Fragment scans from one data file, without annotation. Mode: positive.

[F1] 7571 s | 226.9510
55.018; 479
69.069; 1042
90.977; 9999
137.008; 735
167.021; 1411
192.009; 784
209.136; 472

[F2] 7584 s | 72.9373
43.243; 224
45.033; 5956
45.066; 249
46.014; 253
55.934; 6523
56.030; 189
72.937; 9999

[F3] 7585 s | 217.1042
51.938; 6616
55.934; 2839
83.079; 5175
84.935; 9999
118.062; 7416
118.086; 5995
142.911; 5781
156.867; 7641
157.864; 4209
217.103; 3098

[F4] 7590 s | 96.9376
55.054; 9999
55.082; 508

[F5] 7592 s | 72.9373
44.049; 1473
45.034; 9999
45.053; 3967
55.934; 4221
72.938; 8759

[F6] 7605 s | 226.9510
43.053; 1304
78.041; 671
90.976; 9999
97.099; 380
100.134; 629
137.008; 1006
166.966; 270
167.018; 2978
167.854; 646
197.028; 225

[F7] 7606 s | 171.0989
68.935; 1878
78.944; 6811
86.945; 2296
89.070; 2303
92.967; 6318
94.975; 2452
96.936; 7197
97.939; 9999
98.961; 2131
108.958; 1522

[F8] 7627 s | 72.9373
44.013; 495
44.050; 3337
44.999; 356
45.013; 358
45.034; 969
46.065; 703
55.935; 9999
56.049; 726
72.937; 4372

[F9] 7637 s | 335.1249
41.038; 2536
189.141; 1236
220.935; 1167
227.983; 1544
228.849; 502
279.060; 1839
289.000; 1699
303.155; 737
303.219; 591
335.123; 9999

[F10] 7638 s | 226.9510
57.068; 1116
90.976; 9999
97.099; 518
100.111; 1028
137.009; 1106
167.017; 388
182.107; 1400

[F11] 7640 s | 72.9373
41.026; 662
42.999; 361
43.017; 2307
44.049; 4194
45.034; 9999
55.933; 923
56.049; 1391
57.055; 322
72.937; 7558

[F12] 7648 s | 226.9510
61.039; 1055
69.071; 1365
73.038; 1562
90.976; 9999
93.125; 357
111.041; 1540
135.869; 1026
137.009; 315
167.018; 1191
181.096; 593

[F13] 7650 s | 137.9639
68.055; 3318
77.940; 1892
81.935; 7973
107.060; 9999
107.100; 579
121.090; 1327

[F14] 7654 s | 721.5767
60.081; 421
397.272; 2456
629.748; 74
651.523; 111
675.141; 106
721.577; 9999

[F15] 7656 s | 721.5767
213.087; 86
340.926; 86
390.050; 58
397.276; 1667
397.872; 53
398.279; 70
449.853; 107
563.310; 98
699.689; 57
721.576; 9999

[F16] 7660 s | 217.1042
55.933; 1665
80.949; 9999
84.940; 3186
84.958; 1687
99.044; 1169
129.877; 1421
133.063; 2209
156.863; 839
171.088; 226
217.104; 5214

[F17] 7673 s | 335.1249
201.036; 1250
289.004; 1201
335.124; 9999

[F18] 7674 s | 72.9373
41.038; 1433
42.035; 328
44.050; 9999
44.996; 880
45.034; 3332
55.934; 7089
56.049; 1218
58.041; 1337
70.063; 308
72.936; 9667

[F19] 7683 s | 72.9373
42.034; 3051
43.019; 4519
43.037; 619
44.050; 8324
45.015; 530
45.033; 2472
55.934; 3486
56.051; 996
58.066; 972
72.937; 9999

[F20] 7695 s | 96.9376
43.017; 8066
55.979; 5175
68.980; 9999
69.019; 336
69.042; 1200

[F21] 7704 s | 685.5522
147.115; 92
149.131; 328
267.998; 141
307.895; 64
317.206; 1042
318.203; 154
430.096; 140
617.508; 180
657.034; 114
685.552; 9999

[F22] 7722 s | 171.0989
68.934; 4599
69.071; 1284
70.072; 2196
84.957; 4145
91.056; 2795
93.964; 3945
94.973; 2844
97.938; 9999
98.056; 5644
128.059; 5097

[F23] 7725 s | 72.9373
41.039; 2391
42.034; 2798
43.019; 1680
44.050; 2817
45.034; 5273
45.052; 1260
55.054; 1352
55.934; 7836
57.034; 1517
72.937; 9999

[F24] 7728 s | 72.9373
41.039; 1065
42.999; 878
43.016; 1012
43.053; 1194
44.050; 9999
45.015; 965
45.032; 3847
55.935; 3740
56.049; 1808
72.936; 3723

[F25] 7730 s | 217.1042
55.935; 3847
56.013; 6083
84.937; 2866
107.047; 5556
139.861; 5205
154.943; 1141
156.862; 1150
167.860; 6518
171.856; 3615
217.103; 9999

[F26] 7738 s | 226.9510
58.064; 1070
63.928; 505
64.995; 631
69.069; 2053
85.027; 1271
90.975; 9999
97.100; 944
137.009; 1957
153.004; 1799
167.016; 4123

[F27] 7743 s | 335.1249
63.035; 266
91.053; 1875
93.066; 5740
141.046; 1346
219.174; 3824
258.919; 3858
270.980; 9999
307.133; 2213

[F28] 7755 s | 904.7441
46.065; 1649
600.516; 123
605.478; 119
624.502; 181
631.481; 77
636.987; 115
752.588; 99
791.782; 73
845.626; 97
904.743; 9999

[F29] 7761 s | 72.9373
41.038; 2433
43.017; 1791
44.013; 1128
44.049; 9999
44.997; 1047
45.033; 879
45.045; 374
55.933; 4455
72.937; 7494

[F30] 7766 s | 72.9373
43.018; 1131
44.013; 3108
44.049; 4912
45.034; 2917
45.054; 2176
55.934; 9999
56.048; 1153
57.056; 1509
70.065; 1442
72.937; 3830

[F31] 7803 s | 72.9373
41.038; 467
42.033; 1795
44.050; 9999
45.034; 2942
55.934; 2084
72.937; 4775

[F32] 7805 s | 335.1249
85.100; 1666
100.110; 3862
191.141; 4411
258.324; 940
258.994; 5429
259.056; 227
285.062; 859
285.749; 3139
317.211; 3049
335.121; 9999

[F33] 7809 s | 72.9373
41.038; 1632
43.018; 3235
43.038; 2378
44.025; 1940
44.049; 7221
45.034; 7787
45.053; 1035
55.054; 2289
55.935; 6991
72.936; 9999

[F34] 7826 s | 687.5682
197.033; 95
301.203; 104
302.214; 416
318.203; 54
319.223; 1522
430.089; 84
620.520; 73
676.448; 76
687.565; 9999

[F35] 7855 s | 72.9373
41.039; 1034
42.034; 3701
44.011; 765
44.050; 4355
45.033; 9999
55.935; 3454
55.996; 213
56.049; 2181
72.937; 8500

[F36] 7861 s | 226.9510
90.976; 9999
112.027; 426
118.876; 676
125.056; 242
134.993; 713
136.989; 1521
167.021; 1093
194.867; 330
209.052; 791

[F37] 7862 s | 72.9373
41.037; 786
44.049; 6415
45.034; 7133
55.934; 8110
72.937; 9999

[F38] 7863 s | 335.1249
84.089; 4907
88.974; 2221
177.124; 5820
228.982; 2175
279.058; 2759
289.009; 1870
305.034; 1127
335.128; 9999

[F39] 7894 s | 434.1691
71.086; 709
85.102; 251
163.060; 2641
207.064; 403
237.079; 9999
238.082; 1911
281.050; 708
311.097; 326
367.108; 319
388.321; 323

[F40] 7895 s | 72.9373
41.039; 2030
42.035; 785
43.018; 700
44.013; 1538
44.050; 9706
45.034; 6747
55.935; 2348
56.051; 2583
70.063; 599
72.937; 9999

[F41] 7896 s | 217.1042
45.033; 2345
55.935; 3088
80.946; 2744
84.937; 2585
108.964; 2588
140.874; 5454
155.069; 347
167.856; 9999
184.952; 7748

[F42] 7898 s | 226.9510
73.039; 1586
83.084; 680
90.977; 9999
114.989; 1216
118.980; 1049
123.081; 1155
137.008; 1573
143.019; 1002
167.017; 814
197.028; 983

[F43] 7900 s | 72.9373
41.038; 2549
42.034; 1125
42.231; 334
44.050; 5258
45.034; 7148
45.052; 1704
55.934; 3496
56.426; 272
72.936; 9999

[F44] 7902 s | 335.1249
131.970; 1787
198.895; 751
199.968; 2043
216.950; 577
231.130; 1098
258.111; 92
303.145; 1616
335.122; 9999

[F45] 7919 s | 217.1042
60.081; 1338
155.065; 2590
156.863; 821
171.983; 3742
189.876; 1416
217.103; 9999

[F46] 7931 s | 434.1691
149.025; 240
163.060; 2403
164.061; 381
237.078; 9999
238.081; 1971
281.045; 685
311.096; 207
386.113; 435

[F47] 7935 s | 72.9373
43.017; 1920
44.049; 1970
45.015; 1553
45.033; 7909
53.039; 2099
53.065; 172
55.934; 6220
57.052; 1185
72.937; 9999

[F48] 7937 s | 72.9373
41.039; 306
42.033; 1349
43.018; 1593
44.049; 9999
44.458; 378
45.033; 5307
45.051; 1119
55.934; 2086
58.062; 1059
72.935; 2181

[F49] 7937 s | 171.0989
53.947; 9999
78.947; 2208
91.054; 1621
94.939; 4316
96.934; 1650
97.938; 8020
97.967; 672
98.047; 562
130.060; 4961

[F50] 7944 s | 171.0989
43.018; 3203
57.071; 3086
93.965; 5400
94.006; 217
94.973; 9999
96.936; 6235
97.064; 3488
97.935; 6376
98.961; 3105

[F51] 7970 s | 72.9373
42.033; 2097
43.017; 4277
44.049; 6030
44.100; 831
45.034; 6816
55.935; 9999
56.051; 2688
57.057; 543
70.066; 2440
72.936; 5468

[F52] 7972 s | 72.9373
43.017; 1368
44.049; 823
45.034; 2209
45.052; 2396
55.934; 6674
55.963; 183
72.936; 9999

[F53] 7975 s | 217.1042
44.050; 800
80.948; 6474
80.988; 237
84.939; 5278
154.901; 2174
156.869; 3457
172.955; 1677
217.102; 9999

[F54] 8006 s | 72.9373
42.034; 1485
42.999; 1326
43.019; 1595
44.050; 3012
45.033; 3623
55.054; 1211
55.935; 3242
57.052; 398
58.066; 515
72.937; 9999

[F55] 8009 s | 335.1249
57.933; 740
80.947; 1081
128.952; 632
135.118; 2307
237.973; 1822
238.035; 82
318.204; 1537
323.048; 930
335.125; 9999

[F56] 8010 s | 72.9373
41.038; 334
43.018; 3086
44.013; 1131
44.050; 9999
45.034; 6576
46.066; 1782
55.935; 3296
56.049; 2239
72.938; 9452

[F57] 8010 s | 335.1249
51.007; 381
198.870; 2654
200.122; 3008
256.866; 1689
259.309; 388
259.999; 1272
290.798; 2666
303.227; 3930
335.121; 9999

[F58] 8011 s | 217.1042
70.978; 2492
80.949; 2961
80.979; 176
84.937; 4953
111.045; 5922
156.862; 1976
171.078; 2732
217.104; 9999

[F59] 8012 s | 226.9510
90.976; 9999
93.068; 235
128.063; 742
167.020; 1824
197.031; 1787

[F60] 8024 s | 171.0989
53.942; 619
55.019; 2433
57.934; 2229
69.031; 3471
72.042; 3134
75.044; 9999
75.078; 400
79.959; 1273
93.973; 2113
94.977; 8813

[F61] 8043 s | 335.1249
55.055; 1781
55.083; 91
119.041; 1642
219.169; 1490
277.138; 782
279.057; 233
335.122; 9999

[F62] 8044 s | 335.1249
86.067; 2093
95.885; 232
123.042; 1889
228.868; 1769
228.906; 112
237.035; 2084
285.122; 559
288.992; 549
317.200; 1586
335.124; 9999

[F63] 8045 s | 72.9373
41.039; 6318
42.034; 8588
43.019; 1830
43.038; 709
43.865; 495
44.014; 716
44.050; 5683
45.034; 865
55.935; 8730
72.937; 9999

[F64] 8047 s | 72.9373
41.040; 1507
42.034; 4572
43.017; 853
43.042; 1592
44.049; 9999
45.033; 5541
45.052; 1532
55.055; 3200
55.934; 8730
72.937; 4663

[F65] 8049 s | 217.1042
79.053; 9999
84.936; 6518
85.101; 1062
138.910; 2514
139.864; 8952
140.868; 1834
142.906; 6391
156.867; 5329
172.884; 3426

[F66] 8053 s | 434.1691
157.083; 469
163.059; 1311
164.058; 579
237.077; 9999
238.077; 1412
312.097; 289
357.731; 294
365.809; 391
369.836; 223

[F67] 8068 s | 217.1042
55.932; 965
79.052; 1601
80.946; 1125
84.937; 9999
90.045; 4443
142.904; 7460
156.865; 1394
157.858; 1612
173.105; 5620
217.101; 8402

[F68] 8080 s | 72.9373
41.645; 321
44.050; 3574
44.997; 2839
45.034; 4631
45.056; 1308
45.155; 470
46.333; 572
55.933; 2149
56.049; 1426
72.936; 9999

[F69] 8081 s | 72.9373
41.040; 2646
42.034; 5952
43.019; 1033
44.013; 2225
44.050; 8954
44.192; 914
45.033; 2141
55.934; 4401
56.046; 941
72.937; 9999

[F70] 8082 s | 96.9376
41.039; 9999
55.945; 3906
82.042; 7753

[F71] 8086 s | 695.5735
46.066; 311
97.100; 209
314.920; 232
327.227; 216
369.343; 261
465.347; 55
555.986; 67
668.531; 181
679.394; 71
695.572; 9999

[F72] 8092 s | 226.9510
90.976; 9999
137.004; 732
167.018; 4213
168.139; 538
197.030; 1710

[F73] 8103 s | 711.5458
343.214; 460
516.337; 139
632.890; 76
711.552; 9999

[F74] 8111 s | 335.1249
46.064; 6103
51.938; 2995
87.980; 5869
90.973; 5424
91.052; 4948
242.897; 1225
247.168; 1018
279.066; 2007
303.237; 795
335.127; 9999

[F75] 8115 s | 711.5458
64.976; 2322
184.069; 1622
346.193; 618
433.367; 1097
465.227; 793
638.187; 3073
642.981; 818
643.017; 276
679.790; 1077
711.555; 9999

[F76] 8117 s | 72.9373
41.039; 7172
41.059; 446
43.017; 359
43.188; 1181
44.013; 3032
44.998; 1734
45.032; 2052
55.934; 6591
56.048; 1669
72.937; 9999

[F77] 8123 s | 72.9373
41.038; 1933
42.034; 2512
44.012; 2191
44.050; 9999
45.034; 4790
55.934; 3620
56.941; 720
57.058; 520
58.066; 773
72.937; 5605

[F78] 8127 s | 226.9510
73.065; 449
90.976; 9999
118.869; 238
149.074; 1334
167.018; 2160
197.028; 384

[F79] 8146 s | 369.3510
57.070; 6821
69.069; 3513
135.116; 5229
147.115; 4191
161.133; 9999
201.161; 2676
203.176; 3122
257.226; 3750
259.240; 6049
369.347; 8705

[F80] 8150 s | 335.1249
47.060; 3850
89.058; 2199
126.982; 1167
190.122; 1826
219.173; 847
228.977; 2505
286.255; 1653
289.144; 851
303.078; 1444
335.126; 9999

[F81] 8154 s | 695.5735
211.126; 187
327.226; 1026
369.347; 142
403.880; 125
561.586; 99
628.364; 70
679.725; 56
695.573; 9999

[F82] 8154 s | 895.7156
121.047; 115
226.945; 225
613.738; 250
620.829; 78
648.883; 156
691.902; 93
759.670; 122
873.880; 143
879.320; 114
895.715; 9999

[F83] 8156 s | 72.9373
41.039; 6220
42.033; 2790
43.030; 1160
43.054; 1894
44.049; 2021
45.015; 2120
45.034; 5244
45.051; 2202
55.934; 5947
72.936; 9999

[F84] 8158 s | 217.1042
55.934; 641
84.937; 532
112.901; 2492
126.917; 1081
156.867; 3332
156.921; 173
167.856; 500
199.092; 2496
217.102; 9999

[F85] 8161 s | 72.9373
42.034; 2342
43.036; 1669
43.054; 1393
44.015; 2134
44.050; 8822
45.034; 1483
55.935; 7782
56.048; 1603
57.057; 2126
72.937; 9999

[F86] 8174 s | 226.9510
67.931; 731
90.976; 9999
91.088; 515
97.099; 1661
166.960; 388
167.016; 768
169.077; 724
197.029; 1327

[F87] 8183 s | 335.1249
69.071; 9999
99.080; 9357
151.098; 4320
227.905; 8080
259.875; 1692
289.009; 4312
303.138; 1472

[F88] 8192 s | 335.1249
46.063; 2561
82.065; 9999
100.114; 3098
173.046; 2971
196.891; 2325
208.059; 1709
228.905; 7890
230.853; 2583
303.105; 1432
335.127; 7216

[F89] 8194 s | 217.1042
55.934; 3059
80.947; 3681
84.937; 1648
85.936; 6889
85.982; 403
100.110; 4243
143.870; 2199
156.866; 9999
168.863; 3176
217.103; 9374

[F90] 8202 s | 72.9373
41.038; 2588
42.034; 3452
42.057; 379
43.018; 4284
45.033; 9999
45.120; 760
53.997; 2156
55.935; 9125
57.053; 3130
72.936; 6347

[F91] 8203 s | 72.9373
42.034; 934
43.019; 1492
44.013; 1238
44.050; 9999
45.034; 6674
55.935; 1072
72.938; 3191

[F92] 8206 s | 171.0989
53.947; 5966
57.070; 4331
69.068; 5078
85.064; 2741
87.940; 3213
96.939; 9999
152.924; 769

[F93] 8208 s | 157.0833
52.947; 1452
53.947; 3901
55.056; 763
67.054; 2876
67.935; 6127
83.929; 8437
84.937; 6088
94.942; 2837
96.936; 9999
157.083; 1662

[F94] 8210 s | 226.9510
69.068; 1355
90.976; 9999
106.981; 1131
121.101; 807
129.098; 451
136.073; 541
143.081; 313
163.882; 334
167.018; 2405
197.030; 487

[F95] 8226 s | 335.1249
64.976; 2152
68.995; 2092
153.029; 1327
168.882; 1077
179.069; 665
217.013; 1103
241.856; 1409
258.988; 2002
290.045; 1341
335.124; 9999

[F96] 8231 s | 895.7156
46.064; 117
240.025; 335
623.805; 133
715.814; 311
767.738; 114
812.821; 120
822.741; 81
849.071; 199
878.677; 662
895.715; 9999

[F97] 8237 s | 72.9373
42.011; 1763
43.000; 898
43.017; 1175
43.035; 2395
44.013; 2800
44.224; 887
45.035; 2125
55.934; 7206
72.937; 9999

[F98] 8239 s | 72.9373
41.039; 781
42.033; 1695
42.274; 295
42.999; 1564
43.018; 2783
44.050; 1137
45.034; 9999
45.055; 3374
55.934; 7406
72.937; 9418

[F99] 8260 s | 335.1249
46.065; 6508
88.978; 2042
146.101; 2878
154.987; 3989
219.092; 1943
238.023; 2634
244.099; 3664
258.991; 1712
303.140; 1959
335.126; 9999

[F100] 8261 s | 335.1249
45.031; 721
201.096; 544
226.887; 776
228.912; 309
275.140; 417
289.138; 1362
289.967; 1246
317.160; 955
323.233; 214
335.123; 9999

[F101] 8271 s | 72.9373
41.045; 1608
42.033; 2119
43.215; 177
44.012; 1565
44.050; 1468
45.034; 8427
45.059; 200
46.066; 2622
55.935; 8671
72.937; 9999

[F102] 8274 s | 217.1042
55.052; 1084
55.933; 1431
80.947; 6694
84.933; 3659
126.090; 3520
141.005; 763
154.941; 2339
156.862; 1827
184.947; 1217
217.107; 9999

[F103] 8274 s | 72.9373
42.034; 3296
44.049; 9999
44.137; 560
45.032; 1922
46.065; 1282
55.055; 1312
55.934; 7392
56.049; 1926
57.055; 1878
72.937; 8090

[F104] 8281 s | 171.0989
52.940; 4423
53.947; 3305
55.055; 8536
86.946; 5930
93.973; 6588
93.993; 1078
97.935; 5152
98.039; 9999
98.938; 7926
138.964; 3308

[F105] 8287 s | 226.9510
90.977; 9999
96.080; 881
121.102; 1225
165.048; 1400
167.018; 388
195.127; 873

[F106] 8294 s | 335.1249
72.053; 3586
135.117; 688
160.974; 1044
208.105; 2395
243.252; 2800
258.990; 1451
260.077; 891
288.993; 2411
305.028; 934
335.123; 9999

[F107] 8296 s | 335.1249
45.034; 920
90.976; 207
91.046; 1849
110.056; 1731
243.250; 1233
271.804; 417
279.060; 2130
279.140; 119
288.999; 711
335.125; 9999

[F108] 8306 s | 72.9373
41.039; 223
43.017; 986
44.049; 2463
44.139; 113
45.034; 2052
46.066; 666
55.934; 3623
56.048; 582
58.065; 762
72.936; 9999

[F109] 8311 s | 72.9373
42.034; 2583
43.017; 1692
43.042; 1418
44.050; 9481
44.997; 2697
45.034; 1870
55.935; 9999
56.049; 4238
58.021; 1449
72.937; 6078

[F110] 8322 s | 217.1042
55.934; 1391
80.947; 5444
83.067; 967
85.100; 5795
141.054; 4609
155.070; 1659
156.867; 9999
156.901; 445
167.854; 2184
217.102; 3086

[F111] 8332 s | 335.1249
154.986; 958
162.998; 1379
165.086; 5717
165.126; 563
257.001; 1540
257.307; 311
258.985; 1848
290.135; 2307
305.035; 480
335.126; 9999

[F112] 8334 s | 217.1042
51.940; 2668
64.976; 5214
72.936; 5048
73.085; 6240
80.948; 3120
90.976; 7612
105.072; 2973
156.864; 4545
167.855; 2973
217.103; 9999

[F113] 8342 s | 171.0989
52.940; 9999
53.947; 4182
56.963; 3481
93.974; 4611
94.977; 2362
96.936; 5117
96.949; 3493
97.938; 3076
138.965; 4453
140.896; 3127

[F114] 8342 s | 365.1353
46.063; 1765
90.976; 720
163.081; 614
203.045; 947
236.086; 910
240.232; 582
243.091; 759
262.212; 1056
333.238; 1249
365.134; 9999

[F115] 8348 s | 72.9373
42.034; 3091
43.018; 2737
44.050; 9999
45.034; 3405
45.044; 954
55.935; 7387
57.057; 1771
58.040; 1389
70.064; 934
72.937; 6762

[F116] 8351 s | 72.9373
41.039; 2041
42.034; 4018
43.292; 883
44.050; 9999
45.034; 5292
55.935; 7880
56.050; 1289
57.936; 539
70.064; 551
72.937; 8930

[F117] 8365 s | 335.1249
85.100; 573
90.975; 2370
91.055; 707
162.030; 837
201.085; 1273
288.135; 470
289.004; 1404
299.145; 1074
303.222; 329
335.122; 9999

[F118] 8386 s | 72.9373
41.039; 1883
42.032; 795
43.017; 1069
43.041; 2060
44.012; 857
44.050; 4233
45.034; 7319
55.934; 9999
70.066; 789
72.936; 3674

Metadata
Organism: Homo sapiens
Acquired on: 6545 Q-TOF LC/MS
Data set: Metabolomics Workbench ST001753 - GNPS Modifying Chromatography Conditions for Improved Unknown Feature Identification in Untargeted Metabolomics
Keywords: GNPS
MassIVE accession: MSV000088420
